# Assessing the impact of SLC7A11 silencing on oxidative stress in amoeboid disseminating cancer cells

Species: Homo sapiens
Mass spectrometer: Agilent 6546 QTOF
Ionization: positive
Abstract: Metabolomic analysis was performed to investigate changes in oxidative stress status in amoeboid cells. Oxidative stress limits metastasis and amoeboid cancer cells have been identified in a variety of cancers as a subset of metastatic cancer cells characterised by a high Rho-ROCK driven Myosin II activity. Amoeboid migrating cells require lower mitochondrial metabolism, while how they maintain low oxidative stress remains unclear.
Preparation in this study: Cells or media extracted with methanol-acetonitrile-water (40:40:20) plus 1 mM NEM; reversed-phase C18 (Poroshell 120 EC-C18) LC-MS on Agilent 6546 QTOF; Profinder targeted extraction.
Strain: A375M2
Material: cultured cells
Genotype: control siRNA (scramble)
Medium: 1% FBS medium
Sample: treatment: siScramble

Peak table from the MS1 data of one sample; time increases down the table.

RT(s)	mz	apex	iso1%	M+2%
48	1316.626	5.3e3	-	-
49	902.799	8.8e3	-	-
49	757.770	8.0e3	-	-
49	1278.685	5.4e3	-	-
50	405.845	2.3e4	-	-
50	572.858	1.3e4	-	-
50	726.837	1.0e4	-	-
50	766.785	8.1e3	-	-
50	619.755	7.3e3	-	-
50	795.717	6.8e3	-	-
50	948.738	6.5e3	-	-
50	443.791	6.3e3	-	-
50	109.004	5.7e3	-	-
51	550.872	2.2e4	-	-
51	178.975	6.1e3	-	-
52	940.748	1.3e4	-	-
52	198.962	1.2e4	-	-
52	356.892	8.9e3	-	-
52	528.897	7.9e3	-	-
52	1094.730	7.8e3	-	-
52	962.729	6.9e3	-	-
52	779.748	6.2e3	-	-
53	603.787	9.2e3	-	-
53	1078.764	7.3e3	-	-
53	402.859	6.2e3	-	-
53	788.749	6.1e3	-	-
53	1292.669	5.5e3	-	-
56	752.776	6.9e3	-	-
56	1138.691	5.8e3	-	-
56	159.963	5.6e3	-	-
57	427.826	1.1e4	-	-
57	1116.710	8.0e3	-	-
58	372.870	2.2e4	-	-
59	956.716	8.3e3	-	-
59	1100.745	6.1e3	-	-
59	391.884	5.9e3	-	-
59	1140.670	5.6e3	-	-
59	114.091	5.5e3	-	-
60	419.086	1.6e4	-	-
61	764.786	1.8e4	19	-
61	924.783	9.7e3	-	-
64	748.819	1.1e4	-	-
66	588.824	2.5e4	-	-
66	396.895	1.6e4	-	-
67	770.802	7.2e3	-	-
69	946.762	5.4e3	-	-
70	788.750	7.8e3	-	-
71	786.768	1.1e4	-	-
71	902.803	6.0e3	-	-
72	136.061	8.3e3	-	-
73	780.753	1.0e4	-	-
76	978.693	5.5e3	-	-
78	594.838	8.1e3	-	-
79	802.733	7.2e3	-	-
80	603.793	5.3e3	-	-
81	214.927	1.8e4	-	-
82	392.883	6.1e3	-	-
82	108.044	5.6e3	-	-
83	788.743	6.9e3	-	-
84	200.900	5.6e3	-	-
85	956.721	5.2e3	-	-
86	604.791	1.5e4	-	-
88	394.851	7.9e3	-	-
88	443.792	7.5e3	-	-
88	612.790	5.3e3	-	-
89	824.713	5.5e3	-	-
90	394.871	6.2e3	-	-
92	202.924	1.5e4	-	-
92	418.877	8.9e3	-	-
94	201.101	1.1e4	-	-
94	218.949	5.7e3	-	-
95	214.927	2.1e4	-	-
95	610.806	1.3e4	-	-
95	808.748	6.0e3	-	-
95	788.752	5.2e3	-	-
98	176.979	9.1e3	-	-
98	440.860	6.8e3	-	-
98	394.852	6.2e3	-	-
99	802.733	7.2e3	-	-
100	396.885	1.2e4	-	-
100	220.944	5.7e3	-	-
103	824.720	5.3e3	-	-
108	396.891	8.3e3	-	-
112	214.927	1.9e4	-	-
114	434.844	1.9e4	-	-
114	612.783	6.6e3	-	-
116	626.772	1.1e4	-	-
116	218.949	5.5e3	-	-
117	200.929	2.4e4	-	-
117	410.817	8.8e3	-	-
119	396.886	9.1e3	-	-
120	214.927	2.0e4	-	-
120	394.872	5.7e3	-	-
121	444.799	8.3e3	-	-
121	648.753	5.5e3	-	-
122	356.894	6.1e3	-	-
123	302.891	1.9e4	-	-
123	278.906	1.8e4	-	-
127	109.943	1.7e4	-	-
127	406.853	1.3e4	-	-
127	212.879	1.1e4	-	-
128	252.865	6.6e3	-	-
130	374.916	8.2e3	-	-
130	436.821	5.2e3	-	-
132	642.739	5.9e3	-	-
133	218.910	8.8e3	-	-
133	185.892	5.6e3	-	-
135	197.923	6.8e3	-	-
135	648.754	6.6e3	-	-
137	230.890	1.7e4	-	-
138	117.931	1.4e4	-	-
138	224.886	7.4e3	-	-
138	236.909	6.4e3	-	-
138	594.838	5.7e3	-	-
141	304.886	7.0e3	-	-
141	380.868	6.8e3	-	-
141	320.851	5.9e3	-	-
143	306.890	5.5e3	-	-
143	402.856	5.3e3	-	-
144	258.881	9.1e3	-	-
145	226.897	7.9e3	-	-
146	126.936	9.0e3	-	-
147	456.826	1.0e4	-	-
147	176.979	9.0e3	-	-
147	632.787	7.6e3	-	-
148	959.962	1.2e4	-	-
148	252.866	6.8e3	-	-
148	233.891	6.8e3	-	-
148	174.878	5.6e3	-	-
149	118.927	1.0e4	-	-
150	296.916	7.2e3	-	-
151	510.826	7.9e3	-	-
151	271.916	6.9e3	-	-
152	436.816	5.6e3	-	-
153	214.927	2.3e4	-	-
153	298.869	1.7e4	-	-
153	394.873	6.1e3	-	-
154	218.889	1.1e4	-	-
155	352.874	5.3e3	-	-
156	242.916	9.3e3	-	-
156	224.906	5.4e3	-	-
158	450.810	1.1e4	-	-
160	204.226	8.7e3	-	-
160	314.878	5.4e3	-	-
161	158.968	1.1e4	-	-
162	588.814	8.1e3	-	-
162	152.907	5.3e3	-	-
163	118.947	1.1e4	-	-
163	356.892	8.7e3	-	-
163	418.867	5.4e3	-	-
164	282.892	1.6e4	-	-
164	217.913	7.7e3	-	-
164	236.886	5.8e3	-	-
166	397.873	9.0e3	-	-
166	464.847	8.9e3	49	55
166	221.956	8.3e3	-	-
166	344.097	7.2e3	29	-
166	378.863	6.3e3	36	-
166	249.907	5.2e3	-	-
167	220.922	1.3e4	22	-
167	189.935	1.0e4	28	-
167	308.891	9.0e3	-	-
167	115.956	8.1e3	-	-
168	111.957	1.7e4	-	-
168	396.885	1.1e4	26	-
168	297.907	8.8e3	47	-
168	418.855	7.3e3	39	-
168	124.962	5.7e3	-	-
169	286.914	2.4e4	17	37
169	120.953	1.4e4	-	-
169	244.945	9.4e3	-	-
169	239.977	8.2e3	-	-
169	104.940	7.0e3	-	-
169	216.950	6.9e3	-	-
169	190.933	5.8e3	-	-
169	594.815	5.5e3	-	-
169	594.806	5.4e3	51	92
170	396.873	2.6e4	-	-
170	266.926	1.9e4	-	-
170	111.459	1.3e4	-	-
170	200.920	1.2e4	-	-
170	162.919	9.0e3	-	-
170	103.944	7.7e3	-	-
170	334.902	6.2e3	-	-
170	102.951	6.2e3	-	-
170	572.836	5.9e3	-	-
170	298.904	5.8e3	-	-
171	209.925	1.8e4	41	-
171	182.927	1.6e4	-	-
171	181.931	1.4e4	-	-
171	130.949	1.3e4	-	-
171	210.923	1.1e4	30	-
171	309.889	8.1e3	48	-
171	335.890	7.1e3	-	-
171	201.919	7.0e3	-	-
171	418.843	6.6e3	-	-
171	336.893	6.5e3	-	-
172	100.963	2.4e4	14	-
172	307.941	1.7e4	32	38
172	101.953	1.4e4	-	-
